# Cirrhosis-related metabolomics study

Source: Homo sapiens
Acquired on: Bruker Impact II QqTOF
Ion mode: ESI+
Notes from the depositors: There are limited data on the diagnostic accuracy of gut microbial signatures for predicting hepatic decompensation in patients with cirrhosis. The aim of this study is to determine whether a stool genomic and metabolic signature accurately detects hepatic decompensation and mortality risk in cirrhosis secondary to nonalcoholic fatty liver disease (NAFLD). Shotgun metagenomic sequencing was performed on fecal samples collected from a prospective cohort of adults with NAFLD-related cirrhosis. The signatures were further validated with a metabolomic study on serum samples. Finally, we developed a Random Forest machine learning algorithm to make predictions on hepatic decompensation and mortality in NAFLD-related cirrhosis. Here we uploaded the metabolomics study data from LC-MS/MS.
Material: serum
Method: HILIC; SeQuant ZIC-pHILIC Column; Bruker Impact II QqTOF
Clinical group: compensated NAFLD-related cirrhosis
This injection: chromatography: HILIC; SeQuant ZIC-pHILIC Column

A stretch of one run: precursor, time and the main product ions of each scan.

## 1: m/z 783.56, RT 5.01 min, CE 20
{"msms": {"73.07": 16, "87.05": 22, "87.09": 23, "89.06": 100, "101.06": 17, "103.08": 53, "117.10": 18, "133.09": 50, "147.11": 50, "177.12": 27, "184.08": 72, "191.13": 22, "496.35": 17, "783.58": 22}}

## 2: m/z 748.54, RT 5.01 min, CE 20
{"msms": {"89.06": 100, "103.08": 52, "131.11": 13, "133.09": 67, "145.13": 18, "147.11": 46, "161.12": 16, "177.12": 19, "191.13": 26, "205.15": 13}}

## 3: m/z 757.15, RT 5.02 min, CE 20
{"msms": {"87.05": 18, "87.08": 19, "89.06": 100, "101.06": 15, "101.10": 19, "103.08": 41, "117.09": 17, "133.09": 72, "147.11": 32, "177.12": 19, "184.08": 55, "191.13": 26, "205.15": 23, "235.16": 16}}

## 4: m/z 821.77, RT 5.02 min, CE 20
{"msms": {"89.06": 100, "103.08": 47, "133.09": 69, "147.11": 34, "159.14": 18, "177.12": 34, "191.13": 29, "496.35": 18, "522.36": 18, "524.38": 37}}

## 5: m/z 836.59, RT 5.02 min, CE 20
{"msms": {"87.05": 31, "89.06": 100, "103.08": 40, "133.09": 66, "147.11": 39, "177.12": 27, "524.38": 28}}

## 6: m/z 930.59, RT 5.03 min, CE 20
{"msms": {"496.35": 100, "497.35": 25, "498.36": 4, "520.35": 4, "522.37": 4, "524.38": 7}}

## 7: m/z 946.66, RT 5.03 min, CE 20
{"msms": {"89.06": 9, "496.35": 100, "497.35": 31, "498.35": 8}}

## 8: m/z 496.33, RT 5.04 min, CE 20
{"msms": {"86.10": 3, "104.11": 61, "105.11": 3, "184.08": 100, "185.08": 5, "478.34": 5, "496.35": 88}}

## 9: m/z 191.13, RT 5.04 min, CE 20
{"msms": {"67.06": 22, "71.05": 23, "93.07": 17, "95.09": 100, "109.11": 24, "119.09": 17, "137.10": 44, "155.11": 17}}

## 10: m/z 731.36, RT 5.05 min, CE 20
{"msms": {"85.07": 14, "87.05": 27, "89.06": 100, "101.06": 21, "103.08": 38, "133.09": 59, "147.11": 37, "159.14": 14, "177.12": 21, "184.08": 22, "191.13": 39, "205.15": 17}}

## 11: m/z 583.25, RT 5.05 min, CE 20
{"msms": {"104.11": 2, "155.02": 2, "184.08": 2, "295.11": 4, "297.13": 10, "298.14": 2, "524.38": 4, "566.34": 3, "568.35": 2, "581.25": 9, "583.26": 100}}

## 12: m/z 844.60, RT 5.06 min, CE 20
{"msms": {"87.05": 29, "89.06": 100, "103.08": 48, "133.09": 68, "147.11": 33, "177.12": 25, "191.13": 27, "496.35": 93, "497.35": 27, "524.38": 26}}

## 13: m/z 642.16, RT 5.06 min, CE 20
{"msms": {"89.06": 9, "133.09": 6, "642.16": 100}}

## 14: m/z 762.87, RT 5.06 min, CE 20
{"msms": {"73.07": 16, "87.05": 20, "87.08": 16, "89.06": 100, "101.06": 28, "101.10": 19, "103.08": 57, "129.10": 19, "133.09": 82, "147.11": 42, "177.12": 29, "184.08": 26, "191.13": 21, "760.59": 33}}

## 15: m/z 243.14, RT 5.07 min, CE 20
{"msms": {"84.05": 92, "86.10": 100, "132.11": 77}}

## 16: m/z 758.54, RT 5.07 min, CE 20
{"msms": {"87.05": 15, "89.06": 82, "101.06": 21, "101.10": 14, "103.08": 39, "133.09": 48, "145.13": 13, "147.11": 25, "161.12": 13, "177.12": 20, "184.08": 86, "191.13": 25, "205.15": 16, "758.58": 100}}

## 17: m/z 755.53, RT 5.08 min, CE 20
{"msms": {"73.03": 20, "87.05": 17, "87.08": 21, "89.06": 100, "101.06": 16, "101.10": 15, "103.08": 46, "133.09": 75, "147.11": 38, "177.12": 21, "184.08": 64, "191.13": 31, "235.16": 16, "249.18": 13}}

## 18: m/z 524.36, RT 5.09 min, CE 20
{"msms": {"86.10": 3, "104.11": 72, "105.11": 5, "184.08": 95, "185.08": 6, "506.37": 5, "522.36": 40, "524.38": 100}}

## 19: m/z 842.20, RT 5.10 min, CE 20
{"msms": {"87.05": 24, "87.08": 30, "89.06": 100, "103.08": 58, "133.09": 76, "147.11": 38, "177.12": 21, "191.13": 38, "205.15": 24, "496.35": 61, "524.38": 37}}

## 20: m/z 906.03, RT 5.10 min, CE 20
{"msms": {"89.06": 6, "103.08": 4, "133.09": 4, "496.35": 100, "497.35": 31, "498.35": 3, "627.54": 3}}

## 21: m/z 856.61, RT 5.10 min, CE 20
{"msms": {"87.08": 26, "89.06": 100, "101.06": 28, "103.08": 42, "133.09": 81, "147.11": 42, "177.12": 26, "191.13": 23, "496.34": 37, "524.38": 25}}

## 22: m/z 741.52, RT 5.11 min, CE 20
{"msms": {"73.03": 13, "73.07": 16, "87.05": 21, "87.08": 20, "89.06": 100, "101.06": 17, "103.08": 45, "133.09": 62, "145.13": 16, "147.11": 31, "159.14": 13, "177.12": 21, "191.13": 21, "235.16": 16}}

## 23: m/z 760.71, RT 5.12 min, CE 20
{"msms": {"87.05": 18, "87.08": 15, "89.06": 87, "101.06": 16, "103.08": 44, "115.12": 18, "133.09": 62, "147.11": 24, "161.12": 15, "177.12": 22, "184.08": 64, "191.13": 17, "758.58": 100, "760.59": 29}}

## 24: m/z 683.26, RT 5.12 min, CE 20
{"msms": {"89.06": 100, "103.08": 58, "133.09": 70, "147.11": 65, "177.12": 32, "191.13": 40, "333.15": 39, "529.22": 36, "663.46": 43, "664.47": 49, "683.26": 97}}

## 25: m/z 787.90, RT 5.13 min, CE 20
{"msms": {"89.06": 100, "101.07": 20, "103.08": 59, "129.10": 16, "131.11": 20, "133.09": 78, "147.11": 33, "159.14": 17, "161.12": 18, "177.12": 31, "184.08": 36, "191.13": 20, "785.60": 19, "787.61": 31}}

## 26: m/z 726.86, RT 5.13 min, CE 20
{"msms": {"87.05": 18, "89.06": 100, "101.06": 18, "103.08": 45, "133.09": 76, "147.11": 38, "159.14": 13, "161.12": 14, "177.12": 18, "191.13": 21, "205.15": 14}}

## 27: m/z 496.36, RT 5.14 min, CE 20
{"msms": {"104.11": 61, "105.11": 3, "184.08": 100, "185.08": 5, "478.34": 5, "496.35": 84}}

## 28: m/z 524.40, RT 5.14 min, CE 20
{"msms": {"86.10": 3, "104.11": 68, "105.11": 4, "184.08": 88, "185.08": 5, "506.37": 5, "522.36": 39, "524.38": 100}}

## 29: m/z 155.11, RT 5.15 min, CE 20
{"msms": {"95.09": 100, "153.07": 99}}

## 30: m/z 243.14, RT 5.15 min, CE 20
{"msms": {"84.05": 100, "86.10": 87, "132.11": 40}}
